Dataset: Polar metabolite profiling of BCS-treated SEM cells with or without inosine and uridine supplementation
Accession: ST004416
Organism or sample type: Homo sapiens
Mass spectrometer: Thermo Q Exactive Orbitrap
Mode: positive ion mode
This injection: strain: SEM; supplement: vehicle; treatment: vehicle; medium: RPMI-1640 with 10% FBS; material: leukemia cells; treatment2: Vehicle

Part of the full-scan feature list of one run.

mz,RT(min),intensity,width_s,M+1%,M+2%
253.104,0.26,2.3e6,30,23,-
270.102,0.38,2.3e6,34,9,-
269.099,0.44,1.3e7,33,-,-
85.076,1.60,1.4e6,5,-,-
617.733,1.86,1.3e6,15,-,-
573.707,1.88,2.2e6,13,82,-
603.058,1.88,1.6e6,20,82,-
529.682,1.88,1.1e6,26,89,-
854.571,1.88,9.1e5,29,78,-
544.357,1.90,1.5e6,28,-,-
711.969,1.90,8.9e5,31,-,-
588.383,1.92,2.2e6,22,76,-
618.067,1.92,1.3e6,20,-,-
647.410,1.92,9.7e5,28,72,-
758.567,1.94,1.4e7,32,-,-
763.490,1.94,6.9e6,24,68,-
391.284,1.94,6.9e6,32,-,-
741.478,1.94,6.5e6,30,-,-
785.504,1.94,5.3e6,28,88,-
809.587,1.94,5.1e6,32,-,-
697.452,1.94,5.0e6,30,78,-
790.557,1.94,4.9e6,28,-,-
806.569,1.94,3.2e6,32,54,-
653.426,1.94,3.0e6,28,74,-
873.555,1.94,2.2e6,24,82,-
559.032,1.94,1.9e6,26,92,-
833.589,1.94,1.8e6,33,-,-
713.446,1.94,1.7e6,22,-,-
777.506,1.94,1.7e6,23,83,-
800.021,1.94,1.5e6,21,-,-
838.627,1.94,1.4e6,31,-,-
821.532,1.94,1.3e6,26,-,-
757.472,1.94,1.3e6,25,-,-
689.454,1.94,1.2e6,29,-,-
749.976,1.94,1.1e6,29,-,-
632.743,1.94,1.0e6,29,-,-
865.556,1.94,1.0e6,14,-,-
719.465,1.96,5.6e6,29,36,-
807.517,1.96,4.9e6,24,77,-
675.438,1.96,4.0e6,29,74,-
631.412,1.96,2.1e6,31,75,-
490.330,1.96,1.7e6,26,49,-
733.482,1.96,1.6e6,24,66,-
544.692,1.96,1.3e6,29,51,-
727.462,1.96,1.3e6,29,-,-
771.487,1.96,1.1e6,28,80,-
534.356,1.96,1.1e6,29,66,-
574.376,1.96,9.8e5,29,-,-
768.588,1.98,2.6e6,31,50,-
707.540,1.98,1.7e6,32,-,-
468.317,1.98,1.6e6,24,-,-
609.400,1.98,1.4e6,15,69,-
762.525,1.98,1.0e6,26,-,-
667.442,1.98,8.9e5,30,73,-
732.552,2.00,2.1e7,32,42,25
782.567,2.00,7.2e6,34,46,-
784.583,2.00,7.0e6,32,48,-
812.613,2.00,5.8e6,29,41,-
741.980,2.00,4.3e6,30,61,-
796.619,2.00,3.7e6,31,-,-
834.601,2.00,3.5e6,33,52,-
790.620,2.00,3.1e6,32,-,-
836.613,2.00,3.0e6,31,55,-
904.588,2.00,2.7e6,26,52,-
851.542,2.00,2.5e6,25,89,-
730.537,2.00,2.4e6,33,45,-
772.582,2.00,2.3e6,30,51,-
627.533,2.00,2.1e6,30,40,-
392.287,2.00,1.8e6,30,-,-
766.535,2.00,1.8e6,33,51,-
87.399,2.00,1.7e6,11,-,-
691.433,2.00,1.6e6,23,82,-
918.597,2.00,1.6e6,25,47,-
669.421,2.00,1.5e6,20,66,-
799.520,2.00,1.4e6,23,42,-
705.449,2.00,1.4e6,28,-,-
719.576,2.00,1.4e6,29,-,-
735.460,2.00,1.4e6,25,90,-
711.467,2.00,1.3e6,26,-,-
84.620,2.00,1.2e6,31,-,-
862.624,2.00,1.2e6,31,-,-
793.501,2.00,1.2e6,24,67,-
718.537,2.00,1.2e6,29,-,-
800.614,2.00,1.1e6,28,-,-
822.035,2.00,1.1e6,28,-,-
81.394,2.00,1.0e6,29,-,-
814.556,2.00,9.8e5,17,41,-
700.570,2.00,9.6e5,25,-,-
352.160,2.00,8.9e5,26,-,-
792.590,2.00,8.8e5,29,50,-
786.598,2.02,3.4e7,31,47,-
810.599,2.02,1.3e7,32,-,-
808.583,2.02,9.7e6,31,-,-
768.551,2.02,5.4e6,32,51,25
829.530,2.02,3.7e6,26,74,-
832.586,2.02,3.2e6,32,-,-
874.570,2.02,2.3e6,26,48,30
791.560,2.02,2.3e6,25,42,20
772.619,2.02,1.9e6,25,43,-
744.589,2.02,1.9e6,31,45,-
